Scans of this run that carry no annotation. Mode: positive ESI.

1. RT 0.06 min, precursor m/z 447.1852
strong (>30%): 155.0702 173.0808
medium (5-30%): 83.0502 99.0456 103.0403 111.0443 125.0249 129.0557 169.0516 215.0920 217.1106 231.0896 275.1152 447.1872
weak (<5%): 101.0611 127.0761 156.0755 171.0677 174.0861 216.0975

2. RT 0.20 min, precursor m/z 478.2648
strong (>30%): 155.0702 433.2060 478.2650
medium (5-30%): 173.0832 217.1099 389.1871 434.2092
weak (<5%): 111.0454 156.0752 261.1348

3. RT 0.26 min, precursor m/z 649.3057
strong (>30%): 155.0703
medium (5-30%): 111.0456 156.0749 173.0833 217.1102 649.3135
weak (<5%): 83.0499 200.8887 334.3989 368.0473 518.2153

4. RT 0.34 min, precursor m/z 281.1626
strong (>30%): 114.0915 245.1857
medium (5-30%): 112.8959 114.8932 150.0774 158.1174 219.0762 246.1891
weak (<5%): 196.8775 207.0143 212.8520 258.9378

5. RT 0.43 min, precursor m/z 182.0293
strong (>30%): 113.9639 131.9742 136.0757 159.0130
medium (5-30%): 91.0547 116.9664 119.0493 123.0442 130.9819 137.0793 141.9586 144.9975 147.0440 156.9975 159.9691 160.0136 165.0541 165.0659
weak (<5%): 90.9481 95.0496 121.0398 158.0168 161.0094 166.0580

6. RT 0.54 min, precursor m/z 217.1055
strong (>30%): 217.1048
medium (5-30%): 111.0443 129.0547 155.0702 173.0808
weak (<5%): 83.0497 85.0289 85.0653 87.0445 89.0239 89.0602 101.0601 112.0489 114.0915 127.0753 156.0738 172.9529 174.0842 190.9658 194.9458 199.0970 200.0432

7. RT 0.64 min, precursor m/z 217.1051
strong (>30%): 155.0702 217.1049
medium (5-30%): 111.0444 129.0548 173.0809
weak (<5%): 83.0497 85.0654 87.0447 89.0232 89.0602 101.0601 112.0472 114.0915 127.0755 156.0735 172.9528 174.0847 190.9650 194.9436 199.0972 200.0429

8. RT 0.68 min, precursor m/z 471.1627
strong (>30%): 471.1626
weak (<5%): 86.0976 96.9130 103.0766 114.9518 133.0622 146.9280

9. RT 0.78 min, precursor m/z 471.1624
strong (>30%): 471.1627
weak (<5%): 86.0975 109.8523 141.9562 245.7193 321.9511

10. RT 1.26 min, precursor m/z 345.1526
strong (>30%): 345.1520
medium (5-30%): 140.0702 155.0722 173.0833
weak (<5%): 111.0459

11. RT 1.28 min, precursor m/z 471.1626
strong (>30%): 471.1624
medium (5-30%): 133.0623
weak (<5%): 86.0976 216.0774 232.9615 445.3111

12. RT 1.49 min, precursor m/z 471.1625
strong (>30%): 471.1638
medium (5-30%): 86.0978 370.1208
weak (<5%): 91.9243

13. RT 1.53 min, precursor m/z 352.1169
strong (>30%): 155.0716 158.1691 349.4118

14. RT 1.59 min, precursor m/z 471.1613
strong (>30%): 86.0971 471.1637
medium (5-30%): 85.3349 88.6162 135.3826 157.7545 158.3189 272.5114

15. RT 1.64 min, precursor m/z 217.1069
strong (>30%): 111.0443 155.0702 173.0810 217.1100
medium (5-30%): 83.0497 89.0602 101.0601 127.0755 129.0546 156.0737 174.0846 194.9433 199.0981
weak (<5%): 83.0861 85.0653 87.0446 89.0239 112.0477 191.0814

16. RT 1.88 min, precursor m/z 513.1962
strong (>30%): 279.0812
medium (5-30%): 151.0341 173.0185 257.0498 257.0989 259.0752 280.0846
weak (<5%): 173.0808 253.0544 385.0966

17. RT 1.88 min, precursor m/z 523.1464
strong (>30%): 289.0364
medium (5-30%): 179.0000 271.0259 273.0642 288.0286 290.0393 291.0425
weak (<5%): 160.9893 291.0792 306.0392 307.0452

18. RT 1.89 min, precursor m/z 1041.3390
strong (>30%): 313.0566 335.0387 423.0924 463.0862 551.1386 573.1202 701.1671
medium (5-30%): 151.0359 279.0811 295.0457 336.0468 445.0733 464.0867 467.0556 485.0658 529.1697 552.1385 574.1237 702.1696 807.2463 808.2532
weak (<5%): 314.0661 359.0453 424.1000 446.0836 464.0310 573.0382

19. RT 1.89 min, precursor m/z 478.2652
strong (>30%): 257.0992
medium (5-30%): 155.0722 258.1050 433.2149 478.2723
weak (<5%): 85.0041 120.9673 123.1224 184.8882 278.2720 288.0365 446.5045 456.7100

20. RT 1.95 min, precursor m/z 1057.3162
strong (>30%): 279.0815 589.0928
medium (5-30%): 151.0359 301.0657 311.0236 429.1125 439.0629 461.0524 567.1115 590.0957 591.0988
weak (<5%): 351.0160 430.1179 478.3636 479.0666 510.1350 568.1133 823.2221 848.9863

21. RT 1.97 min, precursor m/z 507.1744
strong (>30%): 273.0643 291.0748
medium (5-30%): 163.0277 181.0382 274.0716 274.0951 292.0782
weak (<5%): 273.0240

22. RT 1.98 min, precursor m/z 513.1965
strong (>30%): 257.0502 279.0813
medium (5-30%): 151.0362 187.0108 253.0592 257.0994 258.0567 259.0754 280.0843 385.1046
weak (<5%): 173.0201 173.0830

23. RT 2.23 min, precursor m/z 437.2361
strong (>30%): 437.2354
weak (<5%): 324.1275

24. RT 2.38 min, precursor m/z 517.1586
strong (>30%): 301.0591 319.0697
medium (5-30%): 302.0624
weak (<5%): 273.0642 320.0730

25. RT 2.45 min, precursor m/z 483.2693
strong (>30%): 167.0814
medium (5-30%): 83.0861 149.0708 168.0850 249.1594

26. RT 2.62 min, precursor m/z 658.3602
strong (>30%): 279.1334
medium (5-30%): 141.9861 195.1143 233.1347 252.0186 280.1390 386.7326 421.2609 641.0671

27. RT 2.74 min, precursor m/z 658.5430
strong (>30%): 173.0943 205.9904 266.0482
medium (5-30%): 135.9470 153.9575 155.0829 175.9788 187.8423 224.0014

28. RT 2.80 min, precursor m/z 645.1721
strong (>30%): 163.0277 191.0226 365.0654
medium (5-30%): 119.0017 145.0170 181.0382 192.0260 209.0331 366.0686 383.0759
weak (<5%): 137.0122 164.0312 384.0792

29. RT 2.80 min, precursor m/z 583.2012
strong (>30%): 303.0948
medium (5-30%): 304.0981

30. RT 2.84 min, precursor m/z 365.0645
strong (>30%): 163.0277 191.0226 365.0653
medium (5-30%): 84.9602 100.9914 119.0017 137.0120 145.0169 181.0382 192.0262 209.0332
weak (<5%): 89.0602 164.0310

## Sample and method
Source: Homo sapiens
MS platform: Q Exactive
Study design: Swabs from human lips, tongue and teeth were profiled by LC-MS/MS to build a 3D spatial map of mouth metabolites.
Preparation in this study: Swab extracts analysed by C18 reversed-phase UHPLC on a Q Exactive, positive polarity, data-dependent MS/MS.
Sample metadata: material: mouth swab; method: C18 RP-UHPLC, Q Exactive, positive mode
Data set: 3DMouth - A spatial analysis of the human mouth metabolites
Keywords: Human, Swab, Mouth, Teeth
